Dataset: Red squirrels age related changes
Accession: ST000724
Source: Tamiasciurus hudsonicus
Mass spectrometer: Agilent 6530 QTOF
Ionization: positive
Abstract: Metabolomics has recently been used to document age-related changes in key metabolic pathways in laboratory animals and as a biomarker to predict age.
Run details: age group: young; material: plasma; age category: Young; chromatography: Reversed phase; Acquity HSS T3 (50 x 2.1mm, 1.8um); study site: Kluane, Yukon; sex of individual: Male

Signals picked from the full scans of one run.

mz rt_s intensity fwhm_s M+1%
156.070 58 2.7e3 18 -
166.061 58 6.9e3 18 -
205.032 59 1.2e4 12 18
172.041 59 9.3e3 15 -
233.983 59 8.8e3 13 -
123.045 59 4.4e3 6 -
318.119 59 1.4e4 13 -
305.207 59 6.8e3 4 17
110.013 59 5.4e3 14 -
91.040 59 5.4e3 5 -
56.050 59 5.3e3 5 -
102.055 59 4.2e3 7 -
286.098 59 4.2e3 3 20
194.023 59 2.7e3 16 -
119.044 60 2.8e3 8 -
169.037 61 9.3e3 4 -
157.044 61 3.5e3 10 -
219.019 61 3.5e3 10 -
185.985 61 3.3e3 13 -
233.010 61 8.8e3 4 -
119.017 61 5.1e3 6 -
95.011 61 4.1e3 7 -
171.027 61 3.0e3 6 -
65.006 61 2.3e3 5 -
124.040 62 8.6e3 8 -
168.099 62 5.3e3 8 -
236.999 63 2.4e3 6 -
128.106 63 1.0e4 9 -
116.105 63 3.5e3 8 -
58.066 63 2.5e3 5 -
130.081 64 8.6e3 4 -
175.004 64 7.4e3 5 -
130.119 64 6.0e3 7 9
145.033 64 2.7e3 3 -
319.122 65 2.4e3 12 -
122.015 66 3.8e3 4 -
217.033 66 2.9e3 5 -
125.021 66 1.6e4 6 -
123.054 66 1.2e4 7 -
147.004 66 9.4e3 5 -
202.591 66 5.1e3 9 -
296.068 66 3.9e3 14 17
229.029 66 3.3e3 3 -
194.079 67 5.2e3 9 27
273.084 67 3.1e3 6 -
143.033 67 3.2e3 11 -
162.111 67 3.2e3 14 -
202.107 68 2.5e3 7 -
427.109 70 9.1e3 9 18
172.041 70 7.1e3 7 -
172.979 71 3.3e3 6 -
101.025 72 2.8e3 5 -
152.033 73 1.3e4 6 -
132.078 73 3.7e3 16 -
148.097 74 7.5e3 13 12
84.045 74 6.4e3 6 -
290.134 74 5.4e3 6 -
107.071 74 3.6e3 7 -
192.069 76 3.2e3 6 -
140.067 77 5.0e3 26 -
88.040 77 1.0e4 14 -
276.091 77 8.6e3 6 -
132.074 77 4.7e3 5 -
167.075 77 4.6e3 7 -
145.097 78 3.1e3 5 -
172.988 78 3.1e3 3 -
186.111 78 8.3e3 7 16
197.985 78 6.9e3 6 -
122.015 78 3.3e3 4 -
123.043 80 8.5e3 6 -
147.041 80 6.5e3 6 -
450.161 80 4.9e3 5 25
472.142 80 3.1e3 5 27
229.154 81 7.4e3 27 -
119.048 81 3.9e3 7 -
125.986 82 7.0e3 15 -
188.127 82 4.7e3 17 19
233.008 82 4.7e3 4 -
233.110 82 3.8e3 9 -
84.958 82 3.1e3 6 -
158.002 82 3.0e3 22 -
219.138 82 2.5e3 6 -
267.057 83 8.9e3 6 -
245.075 83 8.1e3 5 17
276.099 83 8.0e3 7 18
221.091 84 2.6e3 11 -
160.098 84 5.2e3 7 -
298.084 84 4.9e3 8 -
127.036 86 1.1e4 10 -
351.096 86 3.8e3 10 -
149.018 86 3.5e3 7 -
262.014 86 3.1e3 6 -
115.024 86 2.7e3 10 -
263.020 87 2.9e3 9 -
247.050 87 4.1e3 10 -
203.052 87 3.7e3 18 -
200.000 87 3.5e3 12 -
147.077 88 3.8e3 7 -
124.029 88 3.5e3 10 -
408.149 88 3.3e3 18 28
144.100 89 3.3e3 14 -
263.023 89 2.8e3 8 16
189.008 89 2.8e3 17 -
185.042 89 2.5e3 6 -
233.108 90 2.8e3 3 -
69.070 91 7.0e3 11 9
575.127 92 4.5e3 24 -
307.044 92 1.2e4 26 15
432.236 92 4.2e3 9 22
405.189 92 2.7e3 7 -
262.016 92 2.4e3 3 -
561.156 94 4.7e3 26 18
340.196 96 3.4e3 6 -
447.194 98 2.7e3 5 -
164.074 101 3.5e3 12 -
185.042 101 4.1e3 5 -
105.529 103 4.2e3 5 -
232.064 103 3.3e3 4 -
150.052 103 3.0e3 6 24
215.029 103 3.2e3 7 24
126.040 103 3.0e3 7 -
130.071 104 5.6e3 7 -
203.073 106 3.1e3 3 -
186.112 108 5.7e3 10 -
177.102 108 1.4e4 9 -
231.084 109 7.7e3 9 -
268.104 109 4.3e3 10 -
221.092 109 5.7e3 10 -
499.165 109 3.7e3 6 21
293.243 110 2.4e3 12 -
154.063 110 6.7e3 7 18
136.041 110 5.0e3 11 -
203.080 110 3.8e3 3 -
443.130 111 8.3e3 6 24
294.154 112 2.7e3 10 -
552.182 112 4.0e3 4 32
353.041 113 2.8e3 6 17
422.105 113 2.4e3 4 -
561.156 114 3.7e3 8 19
211.087 114 3.4e3 12 -
126.975 115 2.5e3 19 -
171.062 116 5.9e3 5 -
166.048 119 2.8e3 12 -
194.117 119 3.3e3 52 -
203.054 120 3.3e3 29 -
262.165 121 8.4e3 5 16
97.969 122 3.1e3 48 -
212.090 123 4.3e3 6 18
174.112 124 7.7e3 9 16
227.053 127 3.9e3 4 -
189.104 127 3.0e3 8 -
139.038 128 6.2e3 9 -
99.044 128 2.7e3 9 -
252.124 129 3.7e3 10 -
142.965 129 3.3e3 49 -
144.065 133 7.9e3 5 -
193.066 134 4.8e3 8 -
136.073 134 2.5e3 8 -
289.090 135 5.9e3 13 -
101.060 137 9.3e3 9 9
141.052 137 6.3e3 8 -
322.122 138 1.3e4 6 19
153.065 139 3.1e3 4 -
151.096 140 4.7e3 7 -
125.986 141 1.6e4 47 -
126.975 142 3.0e3 31 14
434.190 143 4.5e3 5 22
247.129 144 8.1e3 7 -
182.985 145 5.0e3 49 -
158.003 146 4.4e3 48 -
279.102 146 3.1e3 6 20
203.060 146 2.7e3 3 -
84.960 147 6.0e3 45 -
97.938 151 2.5e3 6 -
148.045 152 2.5e3 6 -
247.094 152 1.0e4 6 14
131.016 154 1.6e4 8 -
103.023 154 6.3e3 8 -
100.081 155 4.8e3 8 -
298.080 155 3.3e3 5 -
239.048 156 5.6e3 8 -
132.068 156 5.9e3 7 -
182.951 156 4.0e3 8 -
374.096 156 3.5e3 8 -
141.020 156 2.5e3 2 -
223.086 162 2.4e3 6 -
182.985 163 5.1e3 58 -
122.057 163 4.0e3 6 -
132.101 163 5.3e3 51 -
86.097 163 2.5e3 37 -
158.003 164 4.7e3 27 -
203.078 164 3.7e3 8 -
202.144 165 1.0e4 6 -
230.097 165 4.2e3 10 -
309.180 166 5.4e3 5 23
110.010 166 2.6e3 7 -
118.086 169 5.7e3 57 -
265.080 170 2.6e3 7 -
366.125 170 4.4e3 7 -
127.049 170 3.4e3 12 -
260.094 170 2.5e3 9 -
232.155 171 1.3e4 9 13
250.094 172 3.1e3 4 -
311.124 173 3.4e3 5 22
242.070 173 6.6e3 12 -
207.033 173 6.5e3 5 -
122.096 173 5.2e3 5 -
471.060 173 3.6e3 4 19
132.001 173 3.4e3 7 -
105.070 173 2.8e3 5 -
225.044 174 1.2e4 6 11
135.012 174 6.0e3 7 -
193.017 174 3.2e3 4 -
121.001 174 2.3e3 12 -
207.088 179 8.1e3 11 15
141.053 179 3.8e3 13 -
185.078 181 7.6e3 8 14
127.076 181 3.6e3 8 -
180.063 182 1.1e4 10 -
158.081 182 7.2e3 9 -
144.099 183 2.7e3 5 -
146.117 184 5.1e3 7 -
144.102 184 2.8e3 6 -
382.182 189 2.7e3 5 30
158.021 191 7.7e3 4 -
171.063 191 3.0e3 6 -
923.013 191 2.6e3 193 16
178.098 192 2.6e3 5 -
200.072 192 4.4e3 7 -
126.975 193 3.4e3 61 -
166.084 198 1.1e4 8 -
144.102 198 7.0e3 8 -
129.536 203 4.9e3 8 -
216.066 203 4.6e3 6 -
258.069 203 2.5e3 6 -
461.210 203 1.1e4 4 20
150.051 203 3.4e3 9 -
261.102 209 6.0e3 6 -
158.004 210 4.9e3 25 -
97.969 210 3.2e3 60 -
157.083 212 1.2e4 6 12
146.117 214 5.5e3 7 -
311.160 215 3.0e3 6 -
61.008 216 3.5e3 6 -
111.044 217 7.6e3 8 11
101.060 217 3.9e3 9 -
129.055 218 1.0e4 8 -
243.053 219 4.3e3 9 25
217.104 219 1.5e4 8 -
147.062 219 7.3e3 3 12
195.122 219 4.0e3 8 -
399.213 219 3.4e3 5 -
144.080 220 7.6e3 7 -
161.086 220 6.9e3 7 -
196.098 220 5.6e3 7 -
431.170 220 4.3e3 8 33
413.179 221 1.5e4 6 25
130.065 221 6.8e3 8 -
143.070 221 5.0e3 8 -
414.179 221 3.5e3 7 18
170.058 221 3.4e3 7 -
145.079 221 3.1e3 6 -
160.091 221 2.9e3 8 -
223.105 221 2.5e3 6 -
146.061 221 1.5e4 7 -
132.082 221 1.0e4 4 -
131.065 221 3.4e3 8 -
226.107 222 1.0e4 9 -
133.080 222 4.7e3 7 -
312.130 225 4.1e3 5 -
363.201 227 2.4e3 5 -
304.176 229 3.2e3 9 18
139.073 230 1.3e4 5 10
197.126 231 3.1e3 6 16
194.117 233 2.5e3 98 -
59.050 233 3.2e3 5 -
237.112 233 2.7e3 5 -
237.110 234 3.0e3 7 26
454.132 234 6.2e3 5 19
432.150 235 1.2e4 7 23
118.086 235 5.4e3 49 -
188.127 236 1.1e4 6 15
136.061 237 2.5e3 6 -
180.063 242 1.1e4 6 -
158.081 242 1.0e4 6 14
83.050 242 5.9e3 6 -
238.073 244 2.6e3 12 -
304.103 246 5.9e3 6 13
163.016 246 5.3e3 10 -
183.530 246 3.3e3 6 -
214.052 251 4.5e3 8 -
192.069 251 4.5e3 8 -
181.083 251 4.5e3 7 -
247.145 252 7.8e3 6 21
187.095 253 7.5e3 6 -
236.128 256 8.1e3 5 18
142.965 256 3.3e3 101 -
262.640 259 6.9e3 6 31
220.120 262 2.8e3 4 -
189.020 264 5.6e3 5 -
160.097 264 3.2e3 9 -
182.079 264 2.9e3 11 -
196.097 264 9.5e3 6 -
261.145 266 7.1e3 7 -
157.084 267 9.5e3 5 12
135.102 268 2.7e3 5 -
175.035 268 3.5e3 10 -
210.044 269 4.3e3 8 -
226.016 269 3.3e3 8 -
923.012 269 2.6e3 183 -
225.103 270 8.4e3 5 15
298.098 274 7.8e3 4 18
223.065 274 5.3e3 6 -
245.046 274 1.2e4 6 -
198.047 275 2.8e3 3 -
246.170 280 1.4e4 5 17
248.118 281 6.8e3 9 -
151.073 281 5.5e3 6 14
414.103 283 1.3e4 6 23
172.977 283 9.1e3 100 -
126.976 283 3.5e3 70 -
155.070 287 5.2e3 8 -
175.034 293 4.4e3 10 -
177.089 293 4.1e3 7 25
267.044 294 3.9e3 8 -
242.061 294 3.3e3 10 -
251.072 294 2.9e3 9 -
210.044 294 6.7e3 9 13
257.035 294 2.4e3 9 22
224.028 295 2.4e3 7 -
215.023 296 2.6e3 11 -
155.013 296 3.3e3 7 -
261.131 297 9.7e3 6 -
239.060 297 4.9e3 5 -
239.146 297 2.9e3 5 -
130.159 298 4.8e3 5 13
256.085 298 3.2e3 4 -
213.074 298 4.9e3 5 -
173.081 299 2.7e3 6 -
366.126 300 6.2e3 4 20
199.064 301 2.6e3 4 -
183.099 302 3.5e3 10 -
190.050 302 2.5e3 9 -
167.014 302 2.5e3 28 -
229.063 303 2.4e3 4 -
116.029 306 3.0e3 100 -
275.139 309 1.2e4 5 -
277.133 309 8.0e3 5 20
167.068 310 2.8e3 6 -
295.129 311 7.2e3 7 18
84.960 316 1.0e4 161 -
259.087 316 6.6e3 5 21
110.009 316 3.3e3 100 -
158.999 318 2.3e3 23 -
238.108 320 9.0e3 5 16
412.090 323 6.7e3 4 21
110.015 324 2.7e3 3 -
65.047 328 2.6e3 5 -
93.055 328 1.0e4 6 10
206.058 329 5.2e3 6 -
274.084 329 4.5e3 5 -
273.076 329 3.9e3 5 -
211.102 334 2.7e3 5 -
182.994 335 4.4e3 10 13
126.985 336 3.4e3 14 -
142.970 337 2.9e3 10 -
167.022 338 2.7e3 17 -
126.982 338 3.5e3 5 -
155.073 340 4.4e3 4 -
115.080 340 3.8e3 4 -
287.164 343 5.6e3 6 31
118.087 346 3.9e3 521 12
116.520 346 3.3e3 6 -
137.036 348 2.9e3 5 -
167.016 348 2.7e3 10 -
143.070 353 4.7e3 5 -
125.060 353 3.3e3 6 -
167.016 354 2.8e3 10 -
226.109 356 4.6e3 5 -
116.029 358 3.4e3 182 -
158.005 362 4.6e3 195 -
257.101 364 7.7e3 5 15
217.108 364 2.5e3 4 -
305.158 368 8.8e3 4 18
283.176 368 3.4e3 5 -
142.967 370 3.4e3 34 -
211.094 374 3.2e3 5 18
211.096 374 3.3e3 5 18
421.075 379 1.2e4 6 20
223.062 379 1.0e4 6 -
129.091 386 2.7e3 6 -
233.093 387 1.1e4 5 17
203.138 387 4.0e3 5 14
255.076 388 4.8e3 6 -
385.129 390 5.9e3 6 -
380.172 390 3.9e3 5 -
385.126 391 6.4e3 5 29
160.134 391 6.2e3 5 14
317.140 391 2.9e3 6 -
345.133 391 2.6e3 4 24
